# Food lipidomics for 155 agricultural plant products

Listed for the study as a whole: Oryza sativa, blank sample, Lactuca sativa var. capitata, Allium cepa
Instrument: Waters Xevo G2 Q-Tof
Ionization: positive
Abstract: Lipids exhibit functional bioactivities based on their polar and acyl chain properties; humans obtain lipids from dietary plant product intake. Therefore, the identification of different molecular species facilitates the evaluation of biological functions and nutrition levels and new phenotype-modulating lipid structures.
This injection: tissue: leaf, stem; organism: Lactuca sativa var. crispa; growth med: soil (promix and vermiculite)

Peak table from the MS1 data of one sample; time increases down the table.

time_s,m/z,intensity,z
401,895.534,4.3e2,-
402,1026.798,1.1e3,-
402,928.790,5.5e2,-
402,908.530,4.5e2,1
402,681.613,4.3e2,-
402,757.562,3.8e2,-
402,1026.815,1.4e3,-
402,1464.954,4.8e2,-
402,947.778,4.2e2,-
402,673.474,3.1e2,-
403,759.563,9.6e2,1
403,149.026,4.5e2,-
403,823.667,1.1e3,1
403,1027.795,1.0e3,-
403,1059.813,8.4e2,-
403,780.533,8.3e2,-
403,698.647,7.2e2,-
403,786.605,6.7e2,-
403,170.126,6.3e2,-
403,710.483,5.0e2,-
403,844.612,4.4e2,-
403,1460.948,4.3e2,-
403,843.667,3.3e2,-
404,782.566,1.5e3,-
404,712.495,9.7e2,-
404,1058.847,7.2e2,-
404,430.376,4.8e2,1
404,688.485,4.5e2,-
404,338.347,3.4e2,-
405,808.544,6.0e2,-
405,594.577,5.2e2,-
405,767.638,4.9e2,-
405,563.542,3.5e2,-
405,183.150,3.4e2,-
405,580.466,1.1e3,-
405,147.931,7.1e2,-
405,171.151,4.6e2,-
405,907.524,3.7e2,-
406,1460.973,5.9e2,-
406,851.621,5.1e2,-
406,558.509,5.1e2,-
406,593.470,4.7e2,-
406,708.655,8.2e2,-
406,757.546,7.5e2,-
406,874.561,4.5e2,-
406,167.034,4.2e2,-
406,900.720,3.9e2,-
406,885.740,3.7e2,-
406,788.667,4.3e2,-
406,788.635,4.2e2,-
406,558.530,4.0e2,-
406,808.699,3.9e2,-
406,561.523,3.6e2,-
406,537.450,3.2e2,-
406,696.451,3.2e2,-
406,691.506,1.1e3,-
406,170.128,1.0e3,-
406,1465.979,7.0e2,-
406,783.569,6.1e2,-
406,715.493,4.9e2,-
406,171.141,4.4e2,-
406,129.104,3.9e2,-
406,566.556,3.8e2,-
406,892.539,3.6e2,-
406,856.671,3.4e2,-
407,581.469,9.9e2,-
407,855.529,8.4e2,-
407,899.736,6.7e2,-
407,850.606,5.9e2,-
407,689.491,5.9e2,-
407,445.376,4.6e2,-
407,696.488,4.1e2,-
407,569.441,3.7e2,-
407,1467.975,3.6e2,-
407,712.484,1.4e3,-
407,787.612,6.2e2,-
407,885.533,4.4e2,-
407,720.632,3.6e2,-
407,759.574,9.2e2,-
407,893.531,8.9e2,-
407,751.628,6.2e2,-
407,858.526,5.9e2,-
407,846.692,5.2e2,-
407,1447.935,3.7e2,-
407,855.518,1.2e3,-
407,756.558,1.2e3,-
407,782.560,1.1e3,-
407,766.637,1.1e3,-
407,149.024,7.2e2,-
407,599.501,6.1e2,-
407,1026.848,5.0e2,-
407,842.675,4.4e2,-
407,554.432,4.3e2,-
408,188.957,6.8e2,-
408,1057.794,6.4e2,-
408,1465.944,5.8e2,-
408,169.132,4.8e2,-
408,676.629,4.1e2,-
408,848.588,3.6e2,-
408,907.517,3.5e2,-
408,862.698,3.4e2,-
408,673.478,3.2e2,-
408,690.505,1.4e3,-
408,1466.019,1.3e3,-
408,857.523,1.3e3,-
408,884.713,8.4e2,-
408,856.529,7.5e2,-
408,757.559,6.6e2,-
408,892.523,4.3e2,-
408,597.483,3.2e2,-
409,780.556,1.1e3,-
409,553.446,8.7e2,1
409,873.722,8.5e2,-
409,767.655,6.8e2,-
409,1009.830,6.1e2,-
409,695.475,4.0e2,-
409,551.435,3.9e2,-
409,736.635,3.6e2,-
409,787.626,6.5e2,-
409,1058.791,6.3e2,-
409,767.630,5.3e2,-
409,747.590,5.2e2,-
409,691.516,8.9e2,-
409,858.516,6.8e2,1
409,1008.795,6.1e2,-
409,553.426,5.3e2,-
409,594.588,4.9e2,-
409,338.341,3.9e2,-
409,118.087,3.6e2,-
409,700.662,9.0e2,1
409,809.565,4.4e2,-
409,731.694,3.5e2,-
409,1460.946,3.4e2,-
410,391.285,1.5e3,-
410,893.542,1.2e3,1
410,740.704,1.0e3,-
410,1463.963,1.0e3,-
410,788.611,6.7e2,-
410,632.601,4.9e2,-
410,858.541,4.8e2,-
410,649.626,4.3e2,-
410,782.567,1.4e3,-
410,581.471,9.4e2,-
410,910.747,4.1e2,-
410,1078.850,3.3e2,-
410,868.649,4.3e2,-
410,787.592,3.3e2,-
410,1054.866,6.1e2,-
410,747.620,5.7e2,-
410,778.556,5.3e2,-
410,812.667,5.2e2,-
410,631.599,4.8e2,-
410,648.606,4.7e2,-
410,1008.818,4.5e2,-
410,741.715,4.3e2,-
410,845.629,3.1e2,-
411,784.561,1.1e3,1
411,1447.954,9.1e2,1
411,868.686,8.3e2,-
411,409.379,7.6e2,-
411,688.481,6.1e2,-
411,886.556,3.6e2,-
411,1462.940,1.5e3,-
411,649.638,4.0e2,-
411,899.728,1.0e3,-
411,872.744,6.7e2,-
411,565.560,5.1e2,-
411,566.548,4.9e2,-
411,1079.851,3.4e2,-
411,1036.831,9.5e2,-
411,884.714,7.7e2,-
411,760.576,6.8e2,-
411,648.623,6.6e2,-
411,908.248,6.1e2,1
411,697.471,5.2e2,-
411,637.599,3.8e2,-
411,129.105,3.2e2,-
412,893.536,1.1e3,1
412,1463.984,1.1e3,-
412,1035.859,9.1e2,-
412,1448.940,5.6e2,-
412,1078.874,5.0e2,-
412,575.502,8.3e2,-
412,715.511,6.8e2,-
412,766.663,6.4e2,-
412,908.280,4.7e2,-
412,901.032,3.5e2,2
412,780.547,1.5e3,-
412,898.725,1.5e3,-
412,629.583,8.6e2,-
412,923.670,5.7e2,-
412,549.530,5.2e2,-
412,831.684,3.7e2,-
412,296.251,3.6e2,-
412,856.539,3.3e2,-
413,190.960,1.4e3,-
413,922.680,1.1e3,-
413,846.696,4.1e2,-
413,756.553,1.1e3,1
413,1463.962,1.1e3,-
413,786.577,5.2e2,-
413,207.153,3.7e2,-
413,596.488,3.4e2,-
413,902.550,3.4e2,-
413,722.694,1.1e3,1
413,681.614,8.2e2,-
413,972.529,6.8e2,-
413,581.462,5.6e2,-
413,1445.952,4.9e2,-
413,906.782,3.8e2,-
413,806.540,3.4e2,-
413,586.543,3.4e2,-
414,848.729,1.0e3,-
414,712.504,7.9e2,-
414,688.490,5.3e2,-
414,849.721,5.2e2,-
414,695.459,4.0e2,-
414,830.713,1.1e3,1
414,784.569,8.7e2,-
414,1465.932,7.6e2,-
414,813.649,4.3e2,-
414,296.258,3.1e2,-
414,594.581,3.1e2,-
415,848.740,1.1e3,-
415,902.036,9.4e2,2
415,691.513,6.7e2,-
415,857.527,6.5e2,-
415,430.373,5.5e2,-
415,867.627,4.9e2,-
415,812.673,4.5e2,-
415,537.449,3.4e2,-
415,871.691,1.0e3,-
415,716.523,7.1e2,-
415,325.351,5.2e2,-
415,1447.990,4.6e2,-
415,598.612,9.4e2,-
415,886.710,5.7e2,-
415,975.817,5.5e2,-
415,603.557,4.6e2,-
415,855.516,4.5e2,1
415,765.586,3.8e2,-
415,844.617,3.5e2,-
415,844.599,5.3e2,-
415,638.576,4.6e2,-
415,808.540,4.6e2,-
415,694.572,3.6e2,-
416,714.502,1.5e3,-
416,782.557,1.2e3,-
416,886.755,6.7e2,-
416,565.537,5.2e2,-
416,682.621,4.3e2,-
416,781.534,4.1e2,-
416,905.539,3.5e2,-
416,749.632,9.5e2,-
416,338.340,6.3e2,-
416,976.822,5.4e2,-
416,901.539,4.9e2,-
416,695.472,4.2e2,-
416,895.555,3.9e2,-
416,425.386,3.8e2,-
416,595.467,3.5e2,-
416,903.042,3.3e2,-
416,485.773,3.2e2,-
416,893.552,7.5e2,-
416,899.743,6.6e2,-
416,190.956,5.9e2,-
416,1449.966,4.8e2,-
416,766.655,4.7e2,-
416,554.444,4.5e2,-
416,1052.911,4.2e2,-
416,1445.966,3.9e2,-
416,1061.847,3.7e2,-
416,747.607,1.0e3,-
416,872.712,8.3e2,-
416,874.727,6.6e2,-
416,722.705,5.9e2,-
416,922.663,3.6e2,-
417,690.512,1.3e3,-
417,536.507,1.2e3,-
417,564.575,8.7e2,-
417,757.545,3.5e2,-
417,553.541,3.4e2,-
417,873.573,1.3e3,-
417,1010.871,6.3e2,1
417,891.705,4.0e2,-
417,597.485,3.6e2,-
417,873.642,3.5e2,-
417,808.557,3.4e2,-
417,887.752,1.3e3,-
417,713.492,5.2e2,-
417,1448.989,4.8e2,-
417,895.542,4.3e2,-
417,875.744,4.3e2,-
417,885.551,4.2e2,-
417,519.507,1.2e3,-
417,581.467,1.2e3,-
417,748.603,7.5e2,-
417,760.587,7.5e2,-
417,549.523,5.6e2,-
417,888.733,5.1e2,-
417,1447.929,4.9e2,-
417,392.298,4.5e2,-
417,599.503,4.0e2,-
417,786.596,3.9e2,-
417,696.463,3.2e2,-
417,1446.942,3.2e2,-
418,765.619,9.8e2,-
418,149.024,9.0e2,-
418,759.570,8.8e2,-
418,425.787,7.1e2,-
418,868.684,6.1e2,-
418,599.620,4.2e2,-
418,565.563,4.1e2,-
418,907.530,3.8e2,-
418,812.617,3.3e2,-
418,697.492,3.2e2,-
418,846.294,7.2e2,-
418,886.772,5.4e2,-
418,553.449,4.9e2,-
418,1447.986,4.4e2,-
418,1466.950,3.8e2,1
418,1469.962,3.5e2,-
418,681.626,3.2e2,-
418,1462.956,1.0e3,-
418,596.601,5.0e2,-
418,697.480,4.2e2,-
419,712.486,1.4e3,-
419,1010.846,1.1e3,-
419,188.959,9.1e2,-
419,768.723,8.3e2,-
419,864.649,7.4e2,-
419,847.293,7.1e2,1
419,691.502,6.5e2,-
419,167.031,4.8e2,-
419,808.543,4.6e2,-
419,710.480,4.4e2,-
419,750.613,3.7e2,-
419,713.509,9.2e2,-
419,445.371,7.0e2,-
419,553.438,7.0e2,-
419,894.538,6.7e2,-
419,654.638,6.4e2,-
419,810.731,4.5e2,-
419,520.514,3.4e2,-
419,768.687,1.0e3,-
419,697.462,5.1e2,1
419,624.620,4.5e2,-
419,655.639,4.4e2,-
419,654.617,4.4e2,-
419,1012.864,4.3e2,-
419,690.507,1.4e3,-
419,871.700,8.4e2,-
419,637.588,7.0e2,-
420,873.586,1.2e3,-
420,620.618,3.5e2,-
420,550.535,3.1e2,-
420,190.958,8.8e2,-
420,769.707,8.4e2,-
420,607.598,7.1e2,-
420,619.611,5.0e2,-
420,761.574,4.2e2,-
420,1060.831,3.8e2,-
420,597.479,3.6e2,-
420,870.690,1.5e3,-
420,873.566,1.2e3,1
420,886.771,6.4e2,-
420,1011.881,5.3e2,-
420,1448.964,5.2e2,-
420,659.589,5.0e2,-
420,750.701,4.6e2,-
420,800.753,4.6e2,-
420,595.477,9.0e2,-
420,898.744,6.8e2,-
420,893.562,6.7e2,-
420,1052.878,4.6e2,-
420,830.703,4.4e2,-
420,553.435,4.3e2,-
420,639.619,3.8e2,-
421,149.931,1.3e3,-
421,1011.835,7.9e2,-
421,715.497,7.3e2,-
421,1024.800,6.9e2,-
421,581.562,6.5e2,-
421,809.731,3.8e2,-
421,535.518,1.5e3,-
421,768.710,1.2e3,-
421,759.584,8.1e2,1
421,688.496,5.6e2,-
421,781.554,5.5e2,-
421,697.490,5.1e2,-
421,1441.993,4.4e2,-
421,727.622,4.3e2,-
421,908.521,3.1e2,-
421,561.561,9.2e2,-
421,589.588,6.0e2,-
421,169.138,4.8e2,-
421,808.529,4.4e2,-
422,147.932,1.1e3,-
422,784.535,7.3e2,-
422,850.598,6.9e2,-
